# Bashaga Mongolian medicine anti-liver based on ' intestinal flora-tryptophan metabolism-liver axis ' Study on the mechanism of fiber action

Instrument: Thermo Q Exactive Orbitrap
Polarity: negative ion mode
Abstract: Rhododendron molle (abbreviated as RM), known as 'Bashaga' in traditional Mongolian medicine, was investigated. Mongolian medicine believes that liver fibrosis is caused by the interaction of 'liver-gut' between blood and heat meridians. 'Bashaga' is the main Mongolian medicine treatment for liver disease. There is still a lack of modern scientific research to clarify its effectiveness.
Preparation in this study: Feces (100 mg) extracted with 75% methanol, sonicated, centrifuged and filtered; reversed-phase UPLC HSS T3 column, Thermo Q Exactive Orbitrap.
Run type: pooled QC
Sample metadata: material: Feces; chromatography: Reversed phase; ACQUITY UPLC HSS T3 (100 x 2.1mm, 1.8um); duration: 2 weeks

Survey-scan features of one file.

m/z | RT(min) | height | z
580.1975 | 5.30 | 2.2e5 | 1
265.1445 | 5.30 | 2.0e5 | -
554.2037 | 5.30 | 1.8e5 | -
477.3222 | 5.30 | 1.7e5 | 1
226.8008 | 5.30 | 1.5e5 | -
198.8077 | 5.30 | 1.5e5 | -
423.1850 | 5.30 | 1.4e5 | -
551.3044 | 5.30 | 1.4e5 | -
498.3189 | 5.30 | 1.3e5 | -
578.2194 | 5.30 | 1.3e5 | 1
535.2205 | 5.30 | 1.2e5 | 1
392.2296 | 5.30 | 1.1e5 | -
527.1869 | 5.30 | 1.1e5 | -
311.1501 | 5.30 | 1.1e5 | -
136.8621 | 5.30 | 1.0e5 | -
457.2810 | 5.30 | 1.0e5 | -
511.3271 | 5.30 | 9.5e4 | -
511.2731 | 5.30 | 9.1e4 | -
179.8410 | 5.30 | 8.7e4 | -
177.8439 | 5.30 | 8.2e4 | -
572.3443 | 5.30 | 7.8e4 | -
383.2428 | 5.30 | 7.6e4 | -
556.1208 | 5.30 | 7.5e4 | -
524.3061 | 5.30 | 7.3e4 | -
582.2134 | 5.30 | 7.3e4 | -
517.3168 | 5.30 | 6.6e4 | -
485.3274 | 5.30 | 6.4e4 | -
513.2884 | 5.30 | 6.2e4 | -
525.3403 | 5.30 | 5.6e4 | -
225.0552 | 5.30 | 5.6e4 | -
541.2833 | 5.30 | 5.5e4 | -
170.8323 | 5.30 | 4.6e4 | -
557.3693 | 5.30 | 4.6e4 | -
571.3295 | 5.30 | 4.5e4 | -
585.3100 | 5.30 | 4.4e4 | -
409.1721 | 5.30 | 4.0e4 | -
721.4294 | 5.34 | 3.0e5 | 1
497.3486 | 5.34 | 2.8e5 | 1
449.3272 | 5.34 | 1.9e5 | 1
605.2028 | 5.34 | 1.5e5 | -
519.3326 | 5.34 | 1.3e5 | 1
683.1453 | 5.34 | 1.3e5 | 1
178.8331 | 5.34 | 1.2e5 | -
279.1578 | 5.34 | 1.1e5 | -
897.4854 | 5.34 | 1.0e5 | -
571.1953 | 5.34 | 6.8e4 | -
535.2736 | 5.34 | 6.7e4 | -
555.3537 | 5.34 | 6.6e4 | -
444.1677 | 5.34 | 6.0e4 | -
529.2840 | 5.34 | 5.1e4 | -
481.3171 | 5.34 | 5.0e4 | -
465.3043 | 5.34 | 4.9e4 | -
622.1928 | 5.34 | 4.9e4 | -
657.4571 | 5.34 | 4.3e4 | -
145.9407 | 5.34 | 4.3e4 | -
655.4422 | 5.34 | 4.1e4 | -
163.0027 | 5.34 | 4.1e4 | -
132.0556 | 5.34 | 3.6e4 | -
117.0544 | 5.34 | 3.6e4 | -
241.7576 | 5.34 | 3.6e4 | -
181.1589 | 5.34 | 3.5e4 | -
491.3016 | 5.37 | 1.9e5 | -
459.1789 | 5.37 | 1.7e5 | -
505.3536 | 5.37 | 9.9e4 | -
449.2914 | 5.37 | 8.9e4 | -
491.3382 | 5.37 | 8.2e4 | -
459.1144 | 5.37 | 7.3e4 | -
177.0912 | 5.37 | 5.9e4 | -
285.2072 | 5.37 | 4.2e4 | -
431.2652 | 5.37 | 2.7e4 | -
660.3210 | 5.37 | 2.4e4 | -
486.3182 | 5.41 | 2.6e5 | -
487.1736 | 5.41 | 8.4e4 | -
526.3208 | 5.41 | 6.5e4 | -
127.0137 | 5.41 | 6.2e4 | -
443.2802 | 5.41 | 4.2e4 | -
467.3013 | 5.41 | 3.5e4 | -
117.0181 | 5.41 | 2.6e4 | -
209.0662 | 5.41 | 2.5e4 | -
617.3317 | 5.44 | 4.8e5 | 1
631.3269 | 5.44 | 2.8e5 | -
593.1304 | 5.44 | 2.3e5 | -
695.2744 | 5.44 | 2.0e5 | -
649.2689 | 5.44 | 1.8e5 | -
921.4844 | 5.44 | 1.8e5 | 1
680.3276 | 5.44 | 1.3e5 | -
497.2942 | 5.44 | 1.1e5 | -
633.3249 | 5.44 | 1.0e5 | -
407.2108 | 5.44 | 8.0e4 | -
550.1105 | 5.44 | 7.6e4 | -
712.2640 | 5.44 | 6.9e4 | -
781.5593 | 5.44 | 5.7e4 | -
533.3481 | 5.44 | 5.5e4 | -
355.2493 | 5.44 | 5.3e4 | -
201.1489 | 5.44 | 4.4e4 | -
527.3228 | 5.44 | 4.0e4 | -
292.8689 | 5.44 | 3.9e4 | -
637.1407 | 5.44 | 3.9e4 | -
585.4007 | 5.44 | 3.6e4 | -
409.2597 | 5.44 | 2.8e4 | -
549.2525 | 5.48 | 7.5e4 | -
403.2491 | 5.48 | 6.3e4 | -
138.0185 | 5.48 | 3.1e4 | -
495.3693 | 5.52 | 2.8e4 | -
309.1708 | 5.55 | 3.3e5 | -
309.2071 | 5.55 | 1.4e5 | -
891.4741 | 5.55 | 9.6e4 | -
519.2785 | 5.55 | 9.6e4 | -
229.1442 | 5.55 | 2.4e4 | -
457.2574 | 5.59 | 4.8e5 | 1
407.2803 | 5.59 | 4.1e5 | -
236.1050 | 5.59 | 3.8e5 | -
307.1914 | 5.59 | 3.2e5 | 1
779.5460 | 5.59 | 3.2e5 | 1
489.3590 | 5.59 | 2.2e5 | 1
221.1542 | 5.59 | 2.1e5 | -
452.2654 | 5.59 | 1.9e5 | -
552.1888 | 5.59 | 1.8e5 | -
465.2968 | 5.59 | 1.3e5 | 1
510.3260 | 5.59 | 1.3e5 | -
279.1601 | 5.59 | 1.3e5 | -
603.1873 | 5.59 | 1.2e5 | -
463.3432 | 5.59 | 1.2e5 | 1
681.1294 | 5.59 | 1.1e5 | -
578.1819 | 5.59 | 9.5e4 | -
393.1006 | 5.59 | 8.7e4 | -
525.1714 | 5.59 | 6.9e4 | -
365.2332 | 5.59 | 6.6e4 | -
475.3438 | 5.59 | 5.9e4 | -
525.2883 | 5.59 | 5.6e4 | -
511.2732 | 5.59 | 4.2e4 | -
119.9457 | 5.59 | 4.1e4 | -
363.2177 | 5.59 | 3.1e4 | -
533.2043 | 5.62 | 6.8e4 | -
576.2037 | 5.62 | 5.8e4 | -
182.9185 | 5.62 | 4.1e4 | -
450.3310 | 5.66 | 9.2e4 | -
349.2019 | 5.66 | 5.3e4 | -
379.2146 | 5.66 | 4.0e4 | -
527.2679 | 5.66 | 3.4e4 | -
237.0614 | 5.66 | 2.5e4 | -
171.0656 | 5.66 | 2.5e4 | -
485.3273 | 5.70 | 3.5e5 | 1
387.2542 | 5.70 | 2.6e5 | -
465.3218 | 5.70 | 1.5e5 | -
361.2053 | 5.70 | 1.3e5 | -
339.1997 | 5.70 | 9.4e4 | -
393.1956 | 5.70 | 9.2e4 | -
386.2912 | 5.70 | 8.7e4 | -
513.3434 | 5.70 | 7.2e4 | -
251.2014 | 5.70 | 5.4e4 | -
127.8689 | 5.70 | 4.5e4 | -
541.2836 | 5.70 | 3.2e4 | -
340.8356 | 5.70 | 3.1e4 | -
425.2001 | 5.70 | 2.9e4 | -
184.9015 | 5.70 | 2.5e4 | -
580.3278 | 5.73 | 4.7e5 | 1
207.1384 | 5.73 | 6.2e4 | -
437.2910 | 5.77 | 4.9e5 | 1
482.2870 | 5.77 | 3.9e5 | 1
748.3881 | 5.77 | 2.6e5 | -
371.1532 | 5.77 | 2.2e5 | -
495.2787 | 5.77 | 1.5e5 | 1
383.2417 | 5.77 | 1.4e5 | -
539.3044 | 5.77 | 1.3e5 | -
293.2123 | 5.77 | 1.1e5 | -
537.2154 | 5.77 | 1.1e5 | 1
369.1734 | 5.77 | 9.2e4 | -
415.1789 | 5.77 | 7.2e4 | -
440.1189 | 5.77 | 6.6e4 | -
404.1424 | 5.77 | 5.3e4 | -
505.3170 | 5.77 | 5.2e4 | -
478.0924 | 5.77 | 4.6e4 | -
442.1156 | 5.77 | 3.9e4 | -
460.2763 | 5.77 | 3.8e4 | -
351.2303 | 5.77 | 3.5e4 | -
241.8859 | 5.77 | 2.8e4 | -
226.9085 | 5.77 | 2.6e4 | -
171.1018 | 5.77 | 2.5e4 | -
115.0388 | 5.77 | 2.5e4 | -
319.1914 | 5.77 | 2.4e4 | -
129.0181 | 5.81 | 2.5e4 | -
403.2156 | 5.81 | 2.3e4 | -
671.3493 | 5.84 | 7.2e4 | -
470.0123 | 5.84 | 6.2e4 | -
197.9096 | 5.84 | 3.8e4 | -
462.3311 | 5.84 | 3.8e4 | -
357.2648 | 5.84 | 3.3e4 | -
559.1968 | 5.84 | 2.9e4 | -
409.2593 | 5.84 | 2.5e4 | -
536.3228 | 5.88 | 4.4e5 | 1
449.3274 | 5.88 | 2.4e5 | -
487.1740 | 5.88 | 2.1e5 | -
598.1924 | 5.88 | 1.8e5 | -
459.2733 | 5.88 | 1.6e5 | -
573.2519 | 5.88 | 1.3e5 | -
541.3150 | 5.88 | 1.2e5 | -
505.3542 | 5.88 | 1.1e5 | 1
552.1269 | 5.88 | 7.4e4 | -
211.1334 | 5.88 | 6.7e4 | -
345.2103 | 5.88 | 6.3e4 | -
534.1923 | 5.88 | 6.1e4 | -
621.3998 | 5.88 | 5.9e4 | -
100.9521 | 5.88 | 3.9e4 | -
209.9184 | 5.88 | 3.6e4 | -
384.2457 | 5.88 | 2.8e4 | -
537.3789 | 5.88 | 2.8e4 | -
492.3416 | 5.88 | 2.8e4 | -
362.7142 | 5.88 | 2.7e4 | -
487.3432 | 5.91 | 4.4e5 | 1
491.2102 | 5.91 | 3.3e5 | 1
308.8641 | 5.91 | 3.2e5 | -
492.2344 | 5.91 | 2.3e5 | -
427.1792 | 5.91 | 2.1e5 | -
334.8634 | 5.91 | 1.6e5 | -
509.2243 | 5.91 | 1.5e5 | -
349.8670 | 5.91 | 1.4e5 | -
287.2228 | 5.91 | 1.4e5 | -
468.2732 | 5.91 | 1.4e5 | -
424.7834 | 5.91 | 1.3e5 | -
325.8542 | 5.91 | 1.2e5 | -
342.8441 | 5.91 | 1.1e5 | -
495.3333 | 5.91 | 1.1e5 | 1
417.2284 | 5.91 | 9.8e4 | -
190.0138 | 5.91 | 9.2e4 | -
637.1397 | 5.91 | 9.1e4 | -
136.9087 | 5.91 | 9.0e4 | -
492.7710 | 5.91 | 7.8e4 | -
109.0394 | 5.91 | 7.0e4 | -
531.3000 | 5.91 | 6.8e4 | -
341.8361 | 5.91 | 5.3e4 | -
321.8721 | 5.91 | 5.3e4 | -
549.2524 | 5.91 | 4.6e4 | -
420.8409 | 5.91 | 4.0e4 | -
552.7235 | 5.91 | 3.9e4 | -
344.8641 | 5.91 | 3.8e4 | -
480.7940 | 5.91 | 3.7e4 | -
743.3329 | 5.91 | 3.5e4 | -
316.8146 | 5.91 | 3.2e4 | -
260.8630 | 5.91 | 3.0e4 | -
337.8765 | 5.91 | 2.8e4 | -
389.2698 | 5.95 | 2.4e5 | 1
377.2699 | 5.99 | 1.4e5 | -
351.1845 | 5.99 | 5.9e4 | -
551.3043 | 5.99 | 5.0e4 | -
279.8611 | 5.99 | 4.7e4 | -
351.2176 | 5.99 | 3.6e4 | -
465.2314 | 5.99 | 3.3e4 | -
295.1915 | 5.99 | 3.0e4 | -
188.9412 | 5.99 | 2.7e4 | -
449.2905 | 5.99 | 2.5e4 | -
485.3273 | 6.02 | 3.4e5 | 1
512.2992 | 6.02 | 1.8e5 | -
461.3276 | 6.02 | 1.1e5 | -
389.2006 | 6.02 | 8.7e4 | -
521.3486 | 6.02 | 8.0e4 | -
537.3436 | 6.02 | 5.3e4 | -
485.2907 | 6.02 | 4.3e4 | -
333.2073 | 6.02 | 4.3e4 | -
479.3743 | 6.02 | 3.5e4 | -
205.9228 | 6.02 | 3.0e4 | -
552.1088 | 6.02 | 2.5e4 | -
375.1844 | 6.02 | 2.3e4 | -
453.2317 | 6.06 | 3.9e5 | 1
436.2470 | 6.06 | 2.6e5 | 1
507.3324 | 6.06 | 1.6e5 | 1
643.3234 | 6.06 | 7.7e4 | -
343.2853 | 6.06 | 7.5e4 | -
626.3332 | 6.06 | 5.9e4 | -
209.8333 | 6.06 | 4.4e4 | -
311.1688 | 6.06 | 4.2e4 | -
244.8968 | 6.06 | 3.2e4 | -
148.9417 | 6.06 | 2.8e4 | -
425.2907 | 6.06 | 2.8e4 | -
498.2979 | 6.06 | 2.4e4 | -
413.2547 | 6.06 | 2.4e4 | -
403.2493 | 6.06 | 2.3e4 | -
541.3742 | 6.06 | 2.3e4 | -
503.3015 | 6.06 | 2.3e4 | -
407.3280 | 6.09 | 2.3e5 | -
265.2174 | 6.09 | 1.8e5 | -
469.2961 | 6.09 | 1.2e5 | -
474.2625 | 6.09 | 9.6e4 | -
180.8303 | 6.09 | 4.6e4 | -
223.2064 | 6.09 | 3.5e4 | -
395.2107 | 6.09 | 3.0e4 | -
375.2200 | 6.09 | 2.5e4 | -
483.2761 | 6.09 | 2.4e4 | -
698.9100 | 6.09 | 2.3e4 | -
596.3229 | 6.13 | 4.0e5 | 1
523.2401 | 6.13 | 1.2e5 | -
209.9485 | 6.13 | 1.1e5 | -
283.1915 | 6.13 | 1.1e5 | -
219.8449 | 6.13 | 8.1e4 | -
465.3221 | 6.13 | 6.3e4 | -
158.9775 | 6.13 | 5.0e4 | -
659.3182 | 6.13 | 4.8e4 | -
383.1898 | 6.13 | 3.0e4 | -
551.2682 | 6.13 | 2.9e4 | -
562.3147 | 6.17 | 2.0e5 | 1
363.2183 | 6.17 | 1.0e5 | -
475.3438 | 6.17 | 9.7e4 | 1
411.1476 | 6.17 | 9.2e4 | -
457.2961 | 6.17 | 7.2e4 | -
499.3081 | 6.17 | 6.2e4 | -
379.2107 | 6.17 | 5.5e4 | -
423.2753 | 6.17 | 5.4e4 | -
524.3124 | 6.17 | 5.2e4 | -
438.1034 | 6.17 | 5.1e4 | -
640.4505 | 6.17 | 4.2e4 | -
315.2447 | 6.17 | 3.9e4 | -
165.0549 | 6.17 | 2.4e4 | -
485.3273 | 6.20 | 2.8e5 | 1
387.2542 | 6.20 | 2.6e5 | -
433.2595 | 6.20 | 2.1e5 | -
554.7186 | 6.20 | 2.0e5 | -
482.7891 | 6.20 | 1.6e5 | -
408.7887 | 6.20 | 1.3e5 | -
445.2960 | 6.20 | 1.0e5 | -
537.2890 | 6.20 | 6.9e4 | -
405.2313 | 6.20 | 5.5e4 | -
463.3432 | 6.20 | 4.9e4 | -
939.4959 | 6.20 | 4.1e4 | -
339.2540 | 6.20 | 3.8e4 | -
163.8460 | 6.20 | 3.4e4 | -
161.8489 | 6.20 | 3.2e4 | -
164.9263 | 6.20 | 2.8e4 | -
388.3071 | 6.24 | 1.6e5 | -
278.8532 | 6.24 | 6.1e4 | -
419.2439 | 6.24 | 2.9e4 | -
685.3642 | 6.24 | 2.4e4 | -
472.0644 | 6.24 | 2.3e4 | -
459.3118 | 6.27 | 1.3e5 | 1
295.1551 | 6.27 | 1.1e5 | -
377.2098 | 6.27 | 8.1e4 | -
448.3151 | 6.27 | 6.4e4 | -
393.2648 | 6.27 | 3.1e4 | -
621.4005 | 6.31 | 1.9e5 | 1
331.1915 | 6.31 | 1.1e5 | -
408.2520 | 6.31 | 1.1e5 | 1
413.1633 | 6.31 | 1.1e5 | -
215.1648 | 6.31 | 1.0e5 | -
468.2366 | 6.31 | 9.6e4 | -
503.3379 | 6.31 | 7.6e4 | -
381.2264 | 6.31 | 6.8e4 | -
479.3379 | 6.31 | 4.2e4 | -
455.3167 | 6.35 | 2.6e5 | -
255.8220 | 6.35 | 1.9e5 | -
309.2070 | 6.35 | 1.4e5 | -
435.2753 | 6.35 | 1.3e5 | -
287.2227 | 6.35 | 1.2e5 | -
168.9306 | 6.35 | 6.2e4 | -
191.1070 | 6.35 | 5.9e4 | -
489.1947 | 6.35 | 5.5e4 | -
467.3131 | 6.35 | 4.7e4 | -
211.9207 | 6.35 | 4.3e4 | -
191.9279 | 6.35 | 4.1e4 | -
163.9126 | 6.35 | 3.5e4 | -
138.0186 | 6.35 | 3.3e4 | -
251.2016 | 6.35 | 3.3e4 | -
603.2623 | 6.38 | 2.1e5 | 1
455.2474 | 6.38 | 1.8e5 | 1
618.1735 | 6.38 | 1.1e5 | -
482.3273 | 6.38 | 7.0e4 | -
301.2383 | 6.38 | 6.9e4 | -
467.2467 | 6.38 | 5.6e4 | -
671.2498 | 6.38 | 4.2e4 | -
307.1914 | 6.38 | 3.8e4 | -
801.3743 | 6.38 | 3.2e4 | -
525.3197 | 6.42 | 2.0e5 | 1
469.2958 | 6.42 | 8.9e4 | -
263.8661 | 6.42 | 5.3e4 | -
495.2784 | 6.42 | 4.0e4 | -
505.3537 | 6.46 | 4.9e5 | 1
213.9161 | 6.46 | 4.4e5 | -
222.8294 | 6.46 | 4.2e5 | -
224.8265 | 6.46 | 4.0e5 | -
759.4317 | 6.46 | 3.5e5 | 1
564.3327 | 6.46 | 3.4e5 | 1
383.3279 | 6.46 | 2.5e5 | -
193.9100 | 6.46 | 1.9e5 | -
622.1871 | 6.46 | 1.7e5 | 1
226.8235 | 6.46 | 1.6e5 | -
198.8077 | 6.46 | 1.5e5 | -
538.3142 | 6.46 | 1.5e5 | -
297.8271 | 6.46 | 1.4e5 | -
387.2541 | 6.46 | 1.4e5 | -
391.2857 | 6.46 | 1.4e5 | -
507.3323 | 6.46 | 1.2e5 | 1
620.1907 | 6.46 | 1.2e5 | -
723.3804 | 6.46 | 1.1e5 | -
639.4475 | 6.46 | 1.1e5 | -
425.2908 | 6.46 | 7.5e4 | -
411.1472 | 6.46 | 7.2e4 | -
196.9059 | 6.46 | 6.7e4 | -
537.3245 | 6.46 | 6.5e4 | -
389.2000 | 6.46 | 6.0e4 | -
449.2909 | 6.46 | 5.9e4 | -
550.1876 | 6.46 | 5.4e4 | -
341.8362 | 6.46 | 5.4e4 | -
